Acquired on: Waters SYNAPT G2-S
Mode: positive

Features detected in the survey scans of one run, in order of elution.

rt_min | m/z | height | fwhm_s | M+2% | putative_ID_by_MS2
0.71 | 144.103 | 5.4e6 | 17 | - |
0.71 | 114.067 | 9.4e4 | 21 | - |
0.71 | 166.084 | 3.9e4 | 21 | - |
0.71 | 182.058 | 3.2e4 | 25 | - |
0.71 | 130.087 | 1.0e4 | 21 | - |
0.77 | 212.103 | 4.3e4 | 24 | - |
0.77 | 132.066 | 7.5e3 | 12 | - |
0.85 | 144.066 | 9.3e3 | 17 | - |
0.99 | 169.036 | 7.6e4 | 15 | - | C5H5N4O3+
0.99 | 204.123 | 5.1e4 | 15 | - |
0.99 | 211.072 | 1.5e4 | 20 | - |
0.99 | 290.135 | 1.1e4 | 15 | - |
0.99 | 312.116 | 6.8e3 | 15 | - |
1.05 | 215.017 | 1.2e5 | 25 | 2 |
1.05 | 167.057 | 7.5e4 | 23 | - |
1.05 | 166.073 | 2.1e4 | 16 | - |
1.05 | 423.008 | 1.7e4 | 16 | - |
1.05 | 137.046 | 9.9e3 | 20 | - |
1.05 | 110.035 | 8.2e3 | 20 | - |
1.05 | 438.980 | 6.9e3 | 16 | - |
1.10 | 153.041 | 6.6e3 | 15 | - |
1.18 | 146.082 | 1.7e4 | 20 | - |
1.18 | 262.129 | 1.1e4 | 16 | - |
1.18 | 139.003 | 8.0e3 | 20 | - |
1.24 | 340.103 | 3.5e4 | 28 | 3 |
1.24 | 367.150 | 3.5e4 | 25 | 4 |
1.24 | 160.108 | 1.5e4 | 25 | - |
1.32 | 344.059 | 8.1e3 | 25 | - |
1.32 | 231.084 | 8.0e3 | 25 | - |
1.38 | 247.129 | 1.1e4 | 20 | - |
1.38 | 170.093 | 1.1e4 | 23 | - |
1.38 | 262.038 | 1.1e4 | 20 | - |
1.38 | 216.033 | 1.0e4 | 20 | - |
1.38 | 118.087 | 6.8e3 | 43 | - |
1.51 | 174.124 | 7.6e4 | 16 | - |
1.51 | 241.155 | 3.1e4 | 36 | - |
1.51 | 173.079 | 8.7e3 | 20 | - |
1.57 | 153.066 | 1.0e5 | 15 | - |
1.57 | 326.087 | 8.5e4 | 12 | 3 |
1.57 | 136.040 | 1.5e4 | 20 | - |
1.57 | 150.055 | 1.4e4 | 20 | - |
1.57 | 144.066 | 1.1e4 | 15 | - |
1.57 | 168.064 | 9.7e3 | 24 | - |
1.57 | 181.050 | 9.4e3 | 8 | - |
1.57 | 348.069 | 8.8e3 | 28 | - |
1.65 | 229.155 | 1.9e5 | 48 | 1 |
1.65 | 276.144 | 4.1e4 | 17 | - |
1.65 | 218.139 | 2.6e4 | 20 | - |
1.65 | 203.082 | 2.1e4 | 17 | - | C11H11N2O2+
1.65 | 257.113 | 1.9e4 | 17 | - |
1.65 | 239.101 | 1.4e4 | 17 | - |
1.65 | 343.063 | 1.4e4 | 12 | - |
1.65 | 221.092 | 1.3e4 | 25 | - |
1.65 | 260.149 | 1.2e4 | 13 | - |
1.65 | 407.116 | 9.5e3 | 20 | - |
1.65 | 175.087 | 9.2e3 | 32 | - |
1.65 | 166.050 | 6.8e3 | 17 | - |
1.71 | 384.115 | 2.1e4 | 17 | - | S-N6-succinyladenosine, C14H17N5O8 [M+H]+
1.71 | 252.073 | 1.9e4 | 17 | - |
1.71 | 262.165 | 1.8e4 | 12 | - |
1.71 | 357.104 | 1.0e4 | 22 | - |
1.79 | 167.057 | 5.5e5 | 12 | - | C6H7N4O2+
1.79 | 180.088 | 1.6e5 | 13 | - |
1.79 | 151.062 | 1.3e5 | 17 | - |
1.79 | 367.150 | 3.2e4 | 13 | - |
1.79 | 227.103 | 2.0e4 | 17 | - |
1.79 | 297.107 | 1.1e4 | 25 | - |
1.79 | 199.108 | 8.0e3 | 12 | - |
1.79 | 217.105 | 7.2e3 | 17 | - |
1.85 | 120.081 | 2.6e5 | 17 | - | C8H10N+
1.85 | 166.087 | 5.0e4 | 17 | - |
1.85 | 340.102 | 2.5e4 | 21 | - |
1.85 | 103.055 | 2.4e4 | 25 | - |
1.85 | 256.118 | 2.0e4 | 17 | - |
1.85 | 182.080 | 1.5e4 | 21 | - |
1.85 | 154.050 | 1.5e4 | 25 | - |
1.85 | 231.085 | 1.4e4 | 21 | - |
1.85 | 137.046 | 1.4e4 | 29 | - |
1.85 | 181.097 | 1.2e4 | 34 | - |
1.85 | 169.097 | 1.1e4 | 17 | - |
1.85 | 184.097 | 1.1e4 | 12 | - |
1.85 | 127.040 | 9.2e3 | 17 | - |
1.85 | 319.136 | 8.3e3 | 25 | - |
1.85 | 192.066 | 7.1e3 | 29 | - |
1.85 | 367.063 | 6.6e3 | 36 | - |
1.93 | 197.067 | 2.0e5 | 16 | - |
1.93 | 174.092 | 6.7e4 | 24 | - |
1.93 | 302.160 | 6.7e4 | 12 | - |
1.93 | 173.081 | 5.4e4 | 21 | - |
1.93 | 223.096 | 2.2e4 | 12 | - |
1.93 | 126.092 | 2.0e4 | 12 | - |
1.93 | 129.055 | 1.9e4 | 16 | - |
1.93 | 240.123 | 1.7e4 | 16 | - |
1.93 | 237.124 | 1.4e4 | 16 | - |
1.93 | 171.064 | 1.2e4 | 16 | - |
1.93 | 401.141 | 1.1e4 | 12 | - |
1.93 | 192.102 | 1.1e4 | 16 | - |
1.93 | 253.117 | 9.1e3 | 29 | - |
1.93 | 152.107 | 8.5e3 | 17 | - |
1.93 | 194.118 | 8.1e3 | 16 | - |
1.99 | 181.072 | 1.0e6 | 21 | - | C7H9N4O2+
1.99 | 348.069 | 1.4e5 | 12 | - |
1.99 | 247.129 | 1.4e5 | 21 | - |
1.99 | 132.045 | 1.0e5 | 21 | - |
1.99 | 201.123 | 5.8e4 | 17 | - |
1.99 | 136.062 | 3.4e4 | 21 | - |
1.99 | 195.113 | 2.9e4 | 21 | - |
1.99 | 275.110 | 1.7e4 | 16 | - |
1.99 | 314.160 | 1.6e4 | 12 | - |
1.99 | 209.128 | 1.3e4 | 29 | - |
1.99 | 130.050 | 1.2e4 | 21 | - |
1.99 | 150.055 | 1.2e4 | 21 | - |
1.99 | 229.118 | 1.1e4 | 26 | - |
1.99 | 255.134 | 9.9e3 | 21 | - |
1.99 | 156.077 | 9.2e3 | 12 | - |
1.99 | 283.128 | 8.9e3 | 21 | - |
1.99 | 238.107 | 8.9e3 | 21 | - |
1.99 | 178.050 | 8.5e3 | 21 | - |
1.99 | 164.071 | 7.9e3 | 24 | - |
2.05 | 188.071 | 6.5e5 | 16 | - |
2.05 | 146.060 | 2.5e5 | 16 | - |
2.05 | 316.175 | 1.2e5 | 12 | - |
2.05 | 205.097 | 9.3e4 | 24 | - |
2.05 | 144.081 | 7.4e4 | 21 | - |
2.05 | 118.066 | 6.3e4 | 16 | - |
2.05 | 385.146 | 6.0e4 | 26 | - |
2.05 | 399.126 | 2.7e4 | 16 | - |
2.05 | 143.072 | 2.5e4 | 17 | - |
2.05 | 281.149 | 2.2e4 | 38 | - |
2.05 | 344.206 | 1.7e4 | 16 | - |
2.05 | 343.099 | 1.6e4 | 26 | - |
2.05 | 115.055 | 9.6e3 | 34 | - |
2.05 | 134.060 | 8.7e3 | 16 | - |
2.05 | 139.039 | 6.6e3 | 21 | - |
2.13 | 153.055 | 4.0e4 | 17 | - |
2.13 | 162.055 | 2.0e4 | 17 | - |
2.13 | 235.108 | 1.7e4 | 12 | - |
2.13 | 166.087 | 1.6e4 | 17 | - |
2.13 | 125.060 | 1.4e4 | 17 | - |
2.13 | 211.058 | 1.1e4 | 16 | - |
2.13 | 127.039 | 1.0e4 | 21 | - |
2.13 | 165.055 | 9.4e3 | 29 | - |
2.13 | 327.201 | 7.1e3 | 21 | - |
2.19 | 317.120 | 1.3e4 | 17 | - |
2.19 | 195.065 | 1.2e4 | 29 | - |
2.19 | 197.129 | 1.1e4 | 21 | - |
2.19 | 467.245 | 8.7e3 | 17 | - |
2.19 | 241.105 | 6.7e3 | 34 | - |
2.28 | 437.235 | 3.2e4 | 22 | - |
2.28 | 371.227 | 2.3e4 | 17 | - |
2.28 | 147.044 | 2.1e4 | 17 | - |
2.28 | 381.115 | 1.4e4 | 17 | - |
2.28 | 432.280 | 1.4e4 | 22 | - |
2.28 | 415.253 | 1.2e4 | 22 | - |
2.28 | 477.230 | 1.1e4 | 17 | - |
2.28 | 333.152 | 8.8e3 | 22 | - |
2.28 | 133.102 | 8.7e3 | 22 | - |
2.28 | 156.102 | 6.6e3 | 33 | - |
2.34 | 330.191 | 1.8e5 | 12 | - |
2.34 | 395.095 | 1.3e5 | 17 | - |
2.34 | 243.134 | 1.2e5 | 21 | - |
2.34 | 137.060 | 4.0e4 | 17 | - |
2.34 | 340.175 | 3.4e4 | 26 | - |
2.34 | 219.063 | 3.2e4 | 26 | - |
2.34 | 197.081 | 3.1e4 | 21 | - |
2.34 | 179.071 | 2.8e4 | 17 | - |
2.34 | 134.060 | 2.8e4 | 17 | - |
2.34 | 207.065 | 2.7e4 | 17 | - |
2.34 | 263.103 | 2.4e4 | 29 | - |
2.34 | 226.108 | 1.9e4 | 21 | - |
2.34 | 383.131 | 1.8e4 | 21 | - |
2.34 | 377.178 | 1.6e4 | 29 | - |
2.34 | 521.256 | 1.2e4 | 16 | - |
2.34 | 401.141 | 1.1e4 | 17 | - |
2.34 | 276.126 | 9.8e3 | 17 | - |
2.34 | 214.108 | 8.2e3 | 29 | - |
2.42 | 118.066 | 5.2e5 | 16 | - |
2.42 | 130.050 | 3.3e5 | 16 | - |
2.42 | 265.117 | 2.7e5 | 16 | - |
2.42 | 177.055 | 1.5e5 | 16 | - | C10H9O3+
2.42 | 340.103 | 1.5e5 | 16 | - |
2.42 | 164.071 | 8.3e4 | 16 | - |
2.42 | 145.029 | 7.0e4 | 16 | - |
2.42 | 248.092 | 6.9e4 | 16 | - |
2.42 | 129.066 | 4.3e4 | 16 | - |
2.42 | 136.076 | 4.3e4 | 16 | - |
2.42 | 123.045 | 4.1e4 | 16 | - |
2.42 | 247.108 | 3.8e4 | 21 | - |
2.42 | 152.071 | 3.0e4 | 16 | - |
2.42 | 147.077 | 2.5e4 | 16 | - |
2.42 | 180.066 | 2.0e4 | 21 | - |
2.42 | 117.034 | 1.5e4 | 16 | - |
2.42 | 149.060 | 1.2e4 | 24 | - |
2.42 | 219.113 | 1.2e4 | 26 | - |
2.42 | 158.060 | 1.0e4 | 25 | - |
2.42 | 220.097 | 8.3e3 | 21 | - |
2.42 | 350.086 | 7.2e3 | 29 | - |
2.48 | 357.116 | 1.1e4 | 17 | - |
2.48 | 229.105 | 7.7e3 | 21 | - |
2.48 | 210.112 | 6.8e3 | 17 | - |
